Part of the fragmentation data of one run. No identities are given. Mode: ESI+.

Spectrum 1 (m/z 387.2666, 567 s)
83.0857 (88), 131.0533 (66), 144.0709 (78), 169.0187 (78), 187.0362 (88), 194.0535 (66), 198.0062 (57), 226.2523 (234), 227.2602 (64), 250.2601 (128), 262.2552 (90), 262.9191 (59), 267.2195 (80), 269.2241 (64), 284.2540 (213), 285.2434 (59), 285.2774 (66), 295.0302 (64), 331.2134 (144), 349.2326 (69), 370.2440 (142), 387.2670 (999)

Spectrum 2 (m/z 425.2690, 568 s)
95.0872 (56), 124.9975 (60), 140.9869 (56), 162.9482 (77), 169.0272 (114), 180.9589 (60), 184.0751 (88), 200.0881 (67), 216.9791 (56), 218.1970 (77), 227.1403 (65), 342.0882 (58), 360.1873 (56), 361.2063 (105), 367.9964 (67), 373.2245 (70), 377.0306 (72), 387.2055 (70), 408.7720 (77), 418.9160 (65), 423.2108 (67), 425.2663 (999)

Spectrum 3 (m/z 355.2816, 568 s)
99.9870 (66), 116.0543 (76), 117.0725 (57), 134.8409 (68), 135.0796 (61), 143.0894 (76), 227.1131 (59), 230.1195 (71), 236.9383 (66), 261.0126 (42), 281.2494 (42), 285.2692 (42), 311.9877 (78), 313.9950 (66), 326.7411 (59), 331.3119 (170), 332.2994 (102), 334.6628 (47), 337.6638 (68), 349.3179 (50), 353.6784 (94), 355.2829 (999)

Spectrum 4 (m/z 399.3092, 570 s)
125.0047 (55), 155.0837 (42), 161.0936 (41), 165.0293 (41), 166.0679 (71), 199.0002 (39), 231.1670 (56), 299.2240 (42), 313.2114 (55), 331.1313 (45), 331.2124 (140), 339.2191 (187), 339.4167 (56), 340.2244 (41), 348.9953 (60), 357.2332 (158), 358.2408 (47), 360.9503 (45), 390.2932 (55), 393.7337 (50), 397.2350 (63), 399.3075 (999)

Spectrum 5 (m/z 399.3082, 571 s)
86.0955 (132), 162.9487 (81), 164.9785 (70), 175.1136 (78), 181.0292 (67), 184.0768 (76), 197.1168 (73), 221.0045 (70), 296.2444 (97), 298.2511 (67), 308.8584 (73), 311.1903 (78), 315.2198 (81), 330.9275 (116), 331.2166 (154), 339.2293 (197), 357.2249 (119), 358.0052 (70), 387.2426 (73), 397.2924 (73), 397.7674 (78), 399.3095 (999)

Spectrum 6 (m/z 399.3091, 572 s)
89.0598 (99), 107.0850 (105), 117.9663 (120), 129.0679 (99), 131.0849 (147), 132.0600 (93), 135.0835 (114), 135.1206 (199), 167.0810 (108), 171.1168 (93), 181.1008 (96), 184.0744 (171), 201.1738 (138), 235.0294 (93), 241.1225 (180), 283.2303 (147), 331.2124 (196), 339.2254 (247), 340.2203 (120), 357.2253 (244), 397.3331 (135), 399.3072 (999)

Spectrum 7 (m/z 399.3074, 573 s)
117.0715 (107), 121.1030 (227), 124.9716 (104), 130.0825 (140), 131.0870 (122), 145.0959 (110), 161.1216 (104), 171.1175 (107), 211.1473 (149), 213.1732 (104), 221.0768 (110), 221.1212 (173), 227.1784 (209), 283.0893 (176), 311.2417 (128), 331.2134 (200), 339.2202 (328), 357.2359 (283), 365.0987 (98), 367.2021 (101), 396.7385 (98), 399.3092 (999)

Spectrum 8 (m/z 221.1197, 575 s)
86.9751 (48), 93.0714 (40), 95.0835 (65), 117.0692 (63), 131.0001 (53), 131.0881 (81), 132.0882 (50), 145.1006 (50), 146.0674 (143), 149.0112 (118), 158.0202 (68), 166.9711 (96), 175.1017 (50), 177.0072 (60), 181.0818 (81), 183.0853 (93), 185.1343 (63), 188.0249 (60), 193.0349 (96), 202.9954 (50), 213.1173 (70), 221.1184 (999)

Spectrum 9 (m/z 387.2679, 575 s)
87.0234 (31), 97.0965 (26), 116.0199 (35), 116.0543 (49), 130.0474 (68), 136.0833 (30), 144.0153 (51), 149.0191 (31), 166.9911 (30), 186.0974 (26), 208.1690 (26), 221.1230 (31), 223.0204 (26), 226.2515 (194), 284.2447 (355), 285.2450 (66), 295.1974 (42), 331.1896 (38), 331.2338 (35), 370.2383 (87), 385.2731 (97), 387.2683 (999)

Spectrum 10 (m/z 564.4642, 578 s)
175.1135 (23), 184.0753 (25), 185.0111 (24), 221.1177 (27), 265.1512 (45), 270.2815 (181), 271.2831 (34), 272.2993 (18), 282.2803 (33), 296.1294 (20), 321.1984 (41), 322.2100 (31), 361.0682 (27), 364.2563 (23), 382.2671 (19), 408.7776 (22), 410.2521 (22), 425.2888 (18), 520.3463 (21), 561.2816 (19), 561.3292 (19), 564.4641 (999)

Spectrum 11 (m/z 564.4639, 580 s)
99.0451 (30), 128.0473 (48), 130.9984 (30), 175.1142 (30), 186.0535 (30), 188.0794 (27), 209.1197 (51), 222.1203 (31), 270.2806 (229), 271.2869 (37), 282.2768 (32), 306.1830 (32), 321.1776 (35), 321.2068 (55), 337.2030 (35), 386.2554 (92), 445.2495 (27), 478.3243 (48), 547.2609 (39), 561.3158 (48), 562.3192 (34), 564.4626 (999)

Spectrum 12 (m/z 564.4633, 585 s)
104.1047 (14), 163.0129 (14), 175.1122 (44), 184.0764 (50), 203.1105 (21), 204.1175 (19), 209.0806 (22), 247.1373 (13), 265.1463 (17), 266.1425 (18), 270.2808 (218), 271.2833 (82), 273.3362 (16), 321.2081 (73), 322.2118 (18), 386.2741 (19), 395.1017 (15), 478.3279 (58), 508.4034 (16), 558.3152 (15), 561.3287 (14), 564.4633 (999)

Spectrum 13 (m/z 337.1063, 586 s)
123.1174 (44), 135.0833 (80), 135.1179 (58), 139.0736 (72), 140.8930 (72), 147.0104 (66), 181.0989 (75), 197.1120 (91), 198.0589 (100), 247.2511 (53), 253.1727 (64), 261.8914 (64), 263.2332 (72), 276.9245 (55), 299.9891 (55), 303.2641 (47), 319.2836 (50), 330.8402 (83), 331.2146 (158), 333.2677 (105), 335.2571 (113), 337.1053 (999)

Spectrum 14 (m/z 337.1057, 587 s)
174.9786 (131), 186.1203 (52), 202.9962 (100), 205.0698 (92), 237.0713 (140), 242.0544 (52), 248.9174 (70), 267.0722 (113), 267.8984 (70), 268.0538 (83), 274.1225 (105), 279.2009 (74), 301.9401 (118), 317.1874 (92), 332.0531 (126), 335.1709 (118), 335.2535 (144), 335.2884 (100), 337.1043 (999)

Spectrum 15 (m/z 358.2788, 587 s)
83.0879 (49), 95.0834 (44), 109.0771 (49), 109.1031 (74), 153.1621 (42), 180.1312 (40), 186.9271 (45), 187.9928 (54), 189.0123 (44), 241.0388 (61), 245.2202 (37), 254.2882 (199), 256.2927 (56), 312.2841 (79), 317.1718 (49), 318.0214 (51), 329.1458 (57), 333.3032 (71), 341.1724 (40), 342.2541 (40), 356.3323 (42), 358.2760 (999)

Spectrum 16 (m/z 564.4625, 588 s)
130.0552 (21), 184.0722 (43), 203.1099 (26), 226.9789 (20), 265.1420 (31), 270.2812 (236), 271.2834 (61), 303.1818 (22), 321.2069 (104), 324.1250 (19), 339.2345 (23), 340.2258 (26), 375.2538 (19), 400.2578 (23), 408.7819 (31), 425.7323 (19), 435.3008 (31), 486.0834 (22), 518.7547 (21), 546.4510 (23), 561.3335 (58), 564.4622 (999)

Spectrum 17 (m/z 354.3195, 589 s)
109.0993 (103), 117.0723 (153), 137.1306 (83), 147.0161 (106), 147.0810 (143), 156.1856 (86), 184.0738 (86), 219.1764 (83), 245.2313 (83), 246.2116 (103), 263.2321 (193), 266.0941 (120), 281.9280 (90), 322.8618 (90), 331.3049 (186), 332.3012 (120), 337.2728 (153), 341.2039 (136), 349.9052 (86), 350.3112 (143), 352.3477 (133), 354.3189 (999)

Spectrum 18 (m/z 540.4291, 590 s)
87.0389 (35), 121.0817 (39), 135.0296 (38), 140.0696 (47), 153.0970 (35), 169.0876 (115), 171.9982 (47), 184.0734 (60), 197.0842 (36), 270.2796 (539), 271.2816 (86), 272.1313 (38), 282.2838 (41), 339.1832 (45), 339.8268 (34), 357.2217 (37), 367.3431 (39), 400.2776 (37), 437.9753 (40), 478.3293 (38), 492.2451 (44), 540.4216 (999)

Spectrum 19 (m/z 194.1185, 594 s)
89.0583 (76), 133.1060 (148), 134.9778 (96), 135.0433 (64), 146.9946 (88), 172.9413 (72), 194.1202 (999)

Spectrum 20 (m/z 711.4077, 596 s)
184.0755 (60), 185.0784 (28), 209.1179 (35), 220.1731 (29), 227.0582 (26), 271.2889 (38), 277.9695 (26), 296.0130 (31), 343.1781 (30), 375.1450 (26), 399.4649 (34), 428.1387 (32), 443.2291 (37), 504.3414 (31), 526.2102 (31), 599.1081 (26), 605.8905 (33), 611.3137 (41), 655.3450 (65), 680.5533 (36), 709.3947 (32), 711.4082 (999)

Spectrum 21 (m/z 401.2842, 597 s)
86.0929 (97), 162.0223 (84), 163.0159 (176), 184.0732 (133), 240.2627 (63), 263.2108 (62), 271.1258 (53), 285.2659 (63), 298.2560 (291), 313.2092 (124), 321.2134 (90), 331.2112 (93), 337.1414 (60), 339.2215 (395), 340.2255 (102), 357.2347 (115), 362.2451 (52), 384.2507 (77), 399.2564 (52), 399.3213 (69), 399.7754 (58), 401.2860 (999)

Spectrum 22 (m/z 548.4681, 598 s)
97.1321 (15), 130.1055 (17), 155.8780 (22), 184.0750 (23), 219.1226 (26), 219.1759 (399), 220.1791 (61), 221.1812 (36), 270.2795 (239), 271.2826 (42), 289.2921 (27), 305.2095 (15), 306.1721 (21), 345.6544 (16), 455.2415 (27), 469.1270 (15), 470.3295 (15), 500.7443 (20), 526.5121 (19), 529.1962 (18), 546.4481 (21), 548.4690 (999)

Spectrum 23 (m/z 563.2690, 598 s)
120.0853 (27), 270.1353 (22), 270.2827 (50), 288.7056 (26), 290.1544 (22), 400.2802 (28), 424.0760 (22), 430.2085 (49), 431.2312 (70), 432.1975 (22), 445.2378 (66), 446.2465 (31), 472.7560 (22), 489.2248 (56), 490.2365 (42), 503.2537 (79), 504.2609 (126), 505.2535 (121), 508.3924 (28), 561.3078 (22), 561.3594 (31), 563.2676 (999)

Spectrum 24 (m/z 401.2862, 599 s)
81.0681 (53), 84.0432 (49), 86.0952 (57), 130.0495 (104), 162.0251 (63), 163.0189 (90), 184.0753 (48), 193.1370 (55), 240.2697 (198), 255.2167 (59), 288.9197 (59), 298.2625 (480), 313.2193 (64), 321.2030 (53), 339.2230 (179), 340.2243 (87), 343.2014 (69), 357.2338 (207), 358.2404 (48), 384.2546 (80), 399.3090 (53), 401.2841 (999)

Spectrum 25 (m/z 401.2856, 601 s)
85.1032 (43), 86.0969 (73), 95.0890 (44), 130.0513 (110), 184.0757 (67), 240.2673 (141), 241.2704 (55), 252.2670 (73), 281.2310 (54), 283.2546 (54), 298.2614 (258), 313.2089 (59), 331.2155 (62), 339.2260 (293), 357.2179 (104), 358.2358 (54), 362.2422 (44), 384.2571 (58), 399.1988 (55), 399.2255 (48), 399.7654 (71), 401.2823 (999)

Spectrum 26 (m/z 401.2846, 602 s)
112.0404 (36), 116.0162 (42), 122.8309 (32), 130.0499 (70), 240.2712 (109), 252.2753 (36), 270.9413 (34), 281.2359 (67), 298.2658 (371), 298.3078 (28), 299.2581 (35), 313.2034 (64), 321.2108 (37), 331.2154 (36), 339.1916 (29), 339.2253 (87), 340.2266 (39), 357.2324 (82), 358.2461 (29), 386.7715 (31), 399.3397 (42), 401.2831 (999)

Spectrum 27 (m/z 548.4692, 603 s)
136.0610 (41), 163.0163 (55), 184.0697 (43), 195.0630 (46), 219.1772 (252), 220.1766 (71), 222.1419 (49), 270.2811 (410), 303.9186 (44), 321.1274 (44), 361.1968 (44), 367.1941 (61), 386.7210 (41), 445.2758 (43), 455.7728 (52), 470.7286 (46), 492.4075 (46), 506.3676 (50), 526.5156 (41), 545.3789 (53), 546.4081 (56), 548.4681 (999)

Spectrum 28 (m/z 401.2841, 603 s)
86.0965 (34), 98.1073 (26), 116.0157 (28), 130.0483 (31), 189.0283 (33), 237.0985 (26), 240.2738 (83), 241.2724 (40), 251.1252 (25), 265.2786 (32), 298.2617 (299), 299.2622 (71), 300.2902 (25), 313.2031 (46), 331.2144 (29), 332.2223 (33), 339.2181 (48), 357.2309 (57), 361.2258 (33), 399.3069 (41), 399.7727 (27), 401.2836 (999)

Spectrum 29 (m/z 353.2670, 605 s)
77.0054 (67), 81.0667 (83), 107.0491 (64), 109.0997 (58), 131.0913 (78), 152.9943 (75), 173.0915 (86), 198.0399 (64), 201.0162 (53), 265.2669 (83), 283.8342 (64), 286.8589 (78), 310.3073 (109), 313.2870 (70), 329.1682 (56), 331.3012 (323), 332.2542 (56), 339.8091 (83), 349.3107 (58), 351.0113 (89), 351.2285 (999), 353.2663 (590)

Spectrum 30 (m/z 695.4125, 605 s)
184.0767 (38), 339.1934 (12), 367.1946 (110), 368.2001 (13), 377.2566 (11), 387.2109 (15), 397.2395 (17), 417.2433 (12), 421.7514 (11), 597.3069 (35), 612.3254 (28), 613.3195 (11), 614.3312 (18), 618.3628 (14), 641.3231 (18), 642.3345 (22), 656.0474 (15), 667.3752 (13), 692.4452 (21), 693.3986 (31), 693.4908 (11), 695.4131 (999)

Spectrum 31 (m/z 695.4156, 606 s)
184.0710 (17), 253.2262 (14), 286.3161 (20), 294.1800 (15), 367.1893 (37), 430.1775 (14), 525.3741 (15), 536.9205 (17), 566.3811 (14), 570.7562 (14), 588.6208 (16), 597.3059 (16), 612.3138 (18), 620.3574 (17), 641.3288 (20), 642.3513 (18), 652.6411 (15), 691.4590 (19), 692.4662 (42), 693.0582 (15), 693.3602 (21), 695.4135 (999)

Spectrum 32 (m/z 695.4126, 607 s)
170.1231 (26), 184.0698 (21), 219.1760 (24), 221.1214 (33), 229.1476 (28), 259.2504 (23), 293.9965 (22), 368.1992 (28), 388.2209 (21), 417.2225 (31), 478.3170 (28), 497.3090 (38), 564.4067 (24), 573.3451 (22), 597.2970 (49), 615.0060 (25), 627.6459 (28), 641.3308 (87), 692.4543 (49), 692.5057 (40), 693.4010 (33), 695.4160 (999)

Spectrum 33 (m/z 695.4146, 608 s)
95.0850 (36), 163.0186 (53), 184.0746 (169), 339.2155 (74), 342.2260 (37), 365.2626 (50), 386.1938 (70), 401.2243 (46), 450.7992 (38), 478.3270 (44), 558.2769 (38), 564.6938 (36), 589.9002 (46), 597.3187 (37), 600.1365 (36), 659.0522 (36), 691.4683 (43), 692.4555 (130), 693.2615 (38), 693.3713 (38), 693.4641 (105), 695.4116 (999)

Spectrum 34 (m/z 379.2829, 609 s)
88.0398 (68), 135.0037 (63), 149.1010 (63), 163.1494 (68), 177.1694 (51), 189.0058 (48), 190.0707 (44), 201.1342 (44), 247.1770 (41), 289.2585 (58), 311.1963 (104), 313.1786 (46), 339.2928 (48), 361.2074 (56), 361.2938 (56), 368.2470 (102), 369.0443 (60), 376.7753 (63), 377.0330 (53), 377.2157 (51), 377.2759 (65), 379.2849 (999)

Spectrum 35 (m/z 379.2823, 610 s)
128.0392 (108), 135.1230 (102), 155.0020 (69), 178.0818 (56), 184.0766 (88), 185.0419 (111), 189.1628 (69), 262.9193 (95), 289.2491 (141), 309.1509 (118), 322.2187 (69), 337.1603 (56), 343.1940 (69), 345.3651 (118), 371.3326 (46), 377.2746 (56), 377.3128 (105), 379.2792 (999)

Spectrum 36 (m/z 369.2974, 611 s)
87.0262 (75), 152.0719 (60), 213.0098 (111), 229.9940 (141), 240.8201 (39), 264.8586 (69), 276.9399 (66), 278.2841 (39), 301.1432 (45), 311.9684 (57), 330.2473 (57), 331.9040 (102), 338.2335 (96), 349.2935 (48), 367.1856 (84), 369.3026 (999)

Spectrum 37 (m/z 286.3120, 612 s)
83.0874 (125), 85.1022 (184), 155.0896 (90), 192.8746 (94), 192.9144 (106), 228.2343 (78), 234.1084 (98), 238.8809 (71), 243.8866 (71), 243.9387 (106), 251.8795 (78), 256.8989 (106), 261.8903 (86), 263.9946 (55), 279.9138 (129), 280.9094 (82), 284.2970 (67), 286.3094 (999)

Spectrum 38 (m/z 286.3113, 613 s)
112.0382 (101), 115.9604 (85), 116.9761 (73), 159.1163 (81), 175.0675 (125), 176.9322 (49), 190.9596 (65), 210.8839 (81), 218.9277 (65), 243.1252 (53), 243.8656 (73), 244.9031 (73), 261.8337 (77), 261.8987 (85), 263.8909 (73), 279.9069 (146), 281.8973 (65), 284.3354 (61), 286.3082 (999)

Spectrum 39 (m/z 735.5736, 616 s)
184.0740 (608), 185.0766 (28), 379.2827 (999), 380.2873 (242), 381.2915 (26), 554.9323 (21), 735.5735 (117)

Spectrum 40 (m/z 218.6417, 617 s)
82.0675 (48), 95.0826 (138), 110.1061 (77), 112.9905 (64), 121.0992 (77), 131.0003 (349), 135.1201 (154), 149.0130 (288), 150.0167 (170), 153.9427 (51), 165.1539 (115), 167.0216 (112), 176.9525 (54), 190.0424 (77), 198.1200 (86), 200.1350 (83), 201.2275 (138), 204.8160 (64), 207.1345 (999), 207.2632 (102), 216.1383 (250), 217.1109 (384)

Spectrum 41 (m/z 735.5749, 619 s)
125.0008 (43), 184.0736 (785), 185.0798 (68), 379.2126 (24), 379.2825 (999), 380.2866 (176), 381.2866 (30), 735.5768 (122)

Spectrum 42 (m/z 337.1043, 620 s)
111.1045 (83), 144.0415 (83), 151.9355 (87), 152.9986 (76), 187.0241 (79), 227.0091 (50), 250.9486 (130), 272.8256 (40), 277.2226 (79), 290.8391 (58), 298.9966 (76), 308.8763 (83), 310.8584 (90), 320.1956 (79), 335.1490 (115), 335.1844 (61), 337.1075 (999)

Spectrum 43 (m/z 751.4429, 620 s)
85.0644 (47), 124.9943 (49), 146.9829 (56), 184.0753 (594), 339.2125 (61), 341.3019 (67), 393.2819 (71), 409.7772 (49), 478.3351 (56), 524.2589 (50), 551.9896 (49), 577.5180 (231), 577.9437 (53), 578.5246 (96), 593.3379 (70), 625.4768 (62), 651.5489 (62), 748.6167 (210), 749.4176 (117), 749.5240 (67), 749.6209 (88), 751.4395 (999)

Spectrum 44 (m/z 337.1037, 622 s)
160.9826 (85), 167.0105 (69), 199.0186 (89), 215.0329 (72), 222.8873 (53), 227.0202 (59), 229.0168 (76), 239.0581 (85), 282.1057 (82), 286.1275 (105), 294.2761 (82), 311.9187 (108), 334.0803 (39), 335.2134 (125), 337.1036 (999)

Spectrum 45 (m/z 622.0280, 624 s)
93.0742 (31), 186.0804 (33), 191.9603 (37), 243.9379 (40), 245.9337 (104), 252.8503 (32), 263.1321 (35), 267.9409 (41), 287.9402 (41), 329.9583 (46), 336.4153 (32), 391.9795 (40), 393.9627 (32), 418.8216 (41), 449.0362 (34), 475.9888 (31), 540.0071 (38), 559.8760 (31), 578.4418 (35), 583.8995 (31), 619.3660 (37), 622.0295 (999)

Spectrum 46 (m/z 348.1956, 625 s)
115.0373 (40), 136.0629 (56), 176.9559 (44), 187.0399 (50), 193.0412 (54), 203.1468 (102), 219.1196 (46), 219.1796 (265), 228.0611 (50), 228.1051 (42), 235.0504 (77), 236.1140 (54), 245.1232 (50), 263.2328 (40), 279.0912 (40), 307.0897 (75), 318.1257 (40), 327.9353 (40), 335.1521 (351), 336.1572 (102), 341.1626 (71), 348.1966 (999)

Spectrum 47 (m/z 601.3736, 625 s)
161.0763 (95), 163.1136 (999), 164.1154 (152), 184.0678 (98), 220.1127 (90), 267.1224 (825), 323.1889 (780), 324.2036 (121), 380.2842 (95), 415.1851 (135), 433.1860 (298), 434.1856 (160), 435.1866 (87), 444.2895 (104), 471.2366 (278), 472.2416 (118), 489.2475 (449), 491.2516 (115), 527.3010 (298), 532.2856 (157), 545.3097 (244), 581.4907 (101)

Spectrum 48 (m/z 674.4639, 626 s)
149.0614 (194), 163.1131 (284), 184.0737 (526), 219.1745 (242), 267.1255 (872), 268.1323 (113), 323.1495 (132), 323.1844 (999), 324.1954 (191), 335.1567 (141), 415.1600 (172), 433.1846 (335), 471.2377 (217), 489.2505 (318), 527.2979 (127), 545.3065 (540), 546.3138 (160), 601.3680 (270), 602.3777 (146), 671.4022 (321), 672.4261 (290), 674.4614 (279)

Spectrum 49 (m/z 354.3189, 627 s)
75.0255 (143), 131.0901 (134), 135.0846 (166), 148.9856 (106), 164.0447 (134), 173.1401 (134), 175.0405 (134), 184.0737 (999), 185.0814 (152), 191.0326 (147), 219.1761 (184), 230.1311 (193), 264.2722 (714), 265.2515 (106), 267.2519 (115), 308.9116 (120), 331.3079 (290), 332.3032 (147), 338.7245 (157), 343.2933 (110), 349.6615 (115), 354.3173 (258)

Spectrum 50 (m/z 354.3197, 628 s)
85.0996 (96), 86.0935 (103), 93.0363 (96), 101.0399 (107), 111.0464 (89), 117.0748 (220), 139.0455 (85), 161.0996 (85), 171.0088 (92), 181.1269 (117), 184.0744 (999), 205.7763 (128), 264.2716 (786), 278.0835 (92), 307.8170 (85), 313.2915 (142), 321.6682 (85), 331.2640 (96), 331.3068 (608), 343.2823 (306), 343.7860 (185), 354.3233 (228)

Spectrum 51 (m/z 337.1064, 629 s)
130.0615 (111), 155.0018 (69), 167.0226 (130), 171.1707 (80), 188.9901 (126), 196.0909 (80), 241.0994 (88), 271.2199 (84), 275.1744 (57), 316.0332 (80), 325.6530 (107), 328.3830 (107), 335.1844 (88), 335.2202 (77), 335.2550 (184), 337.1044 (999)

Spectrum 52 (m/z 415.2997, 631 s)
135.0763 (72), 150.0571 (67), 162.0186 (69), 239.9787 (72), 242.1108 (79), 246.9639 (65), 254.2886 (208), 270.2550 (106), 295.2448 (90), 312.2738 (312), 313.2781 (102), 314.3051 (62), 331.9353 (88), 333.1889 (83), 339.2207 (76), 349.1852 (69), 362.7488 (74), 371.7718 (118), 380.2578 (62), 398.2746 (74), 413.2932 (106), 415.3005 (999)

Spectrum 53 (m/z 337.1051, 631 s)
171.0027 (146), 252.8873 (63), 308.3024 (71), 335.0964 (83), 337.1044 (999)

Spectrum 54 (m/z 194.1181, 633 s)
95.0860 (108), 140.9448 (113), 149.0474 (85), 150.0806 (118), 174.0277 (118), 194.1209 (999)

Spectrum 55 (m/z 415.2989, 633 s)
119.0834 (102), 172.9567 (98), 173.1352 (106), 185.0241 (87), 189.0162 (98), 191.0119 (143), 203.1438 (151), 240.0325 (106), 254.2877 (170), 255.2894 (94), 267.2925 (132), 306.8174 (98), 312.2825 (140), 332.1759 (106), 339.2252 (158), 349.1685 (109), 350.2330 (94), 367.1888 (90), 371.2662 (132), 371.7530 (124), 377.1626 (113), 415.3030 (999)

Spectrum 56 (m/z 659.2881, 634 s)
139.0564 (29), 155.1104 (33), 163.1121 (39), 184.0698 (140), 219.1684 (33), 389.1804 (32), 400.2098 (32), 406.2679 (31), 415.1802 (32), 443.2852 (31), 461.7704 (32), 465.3896 (61), 519.6943 (43), 522.8848 (32), 525.2111 (32), 601.0680 (31), 638.8756 (33), 639.3340 (65), 648.8162 (37), 653.9898 (42), 657.7852 (32), 659.2885 (999)

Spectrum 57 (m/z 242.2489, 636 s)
82.0761 (60), 85.1000 (105), 122.9142 (58), 131.0840 (84), 169.0120 (71), 198.1022 (42), 199.9007 (73), 224.2085 (58), 224.2470 (97), 230.9733 (42), 242.2461 (999)

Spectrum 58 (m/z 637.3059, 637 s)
147.1058 (91), 240.0508 (95), 244.1400 (91), 337.0221 (291), 338.0314 (95), 353.0255 (110), 369.3564 (106), 383.1778 (95), 393.0920 (220), 450.1624 (95), 468.2452 (121), 471.3418 (106), 472.7840 (95), 525.2234 (166), 526.1772 (208), 537.7507 (98), 577.5265 (121), 581.2048 (170), 581.2405 (416), 582.2483 (401), 634.4234 (148), 637.3055 (999)

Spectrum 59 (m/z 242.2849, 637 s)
83.0872 (66), 85.0977 (54), 131.0475 (68), 140.1086 (59), 141.0980 (47), 166.9649 (101), 176.9713 (59), 228.8933 (45), 242.2870 (999)

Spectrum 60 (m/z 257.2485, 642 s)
81.0641 (73), 83.0837 (40), 85.1018 (173), 89.0583 (129), 90.0629 (53), 111.0827 (49), 115.9567 (38), 131.1030 (38), 139.1097 (64), 142.9790 (51), 153.1217 (60), 163.1366 (51), 171.1335 (51), 173.1486 (44), 187.1642 (58), 215.2033 (38), 217.8884 (71), 219.2123 (64), 233.8975 (47), 245.1448 (60), 248.9215 (69), 257.2460 (999)

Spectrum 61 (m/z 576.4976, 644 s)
184.0739 (46), 203.1736 (35), 219.1150 (59), 219.1495 (55), 219.1788 (217), 220.1775 (99), 225.0403 (41), 298.3103 (269), 299.3169 (70), 317.3302 (39), 339.9577 (38), 379.8071 (39), 404.4928 (39), 409.2561 (42), 478.3369 (70), 497.9250 (38), 533.1132 (44), 573.2972 (80), 573.3474 (61), 574.4388 (41), 574.7358 (38), 576.4951 (999)

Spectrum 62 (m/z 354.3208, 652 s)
75.0255 (95), 77.0038 (99), 79.0164 (115), 85.0476 (132), 85.1016 (156), 117.0726 (95), 125.0016 (156), 129.0774 (127), 131.0895 (300), 140.1015 (119), 182.0846 (144), 184.0736 (999), 209.0942 (123), 264.2681 (535), 273.1492 (132), 310.3172 (115), 314.2999 (103), 331.3003 (169), 343.2881 (148), 351.9318 (119), 352.0422 (107), 354.3226 (337)

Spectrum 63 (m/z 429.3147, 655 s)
112.0373 (33), 116.0177 (15), 116.0521 (29), 130.0489 (22), 162.0252 (21), 177.0316 (23), 181.0274 (23), 185.0125 (15), 195.0588 (15), 268.3025 (74), 269.3042 (31), 309.2609 (21), 326.2934 (220), 327.2628 (15), 327.3068 (32), 352.1738 (15), 357.1888 (33), 367.1941 (24), 412.2797 (36), 427.2614 (24), 427.3084 (61), 429.3164 (999)

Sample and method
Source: Mus musculus
Acquired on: maXis
Treatment: saline, Streptococcus
Material: fetal liver
Dataset: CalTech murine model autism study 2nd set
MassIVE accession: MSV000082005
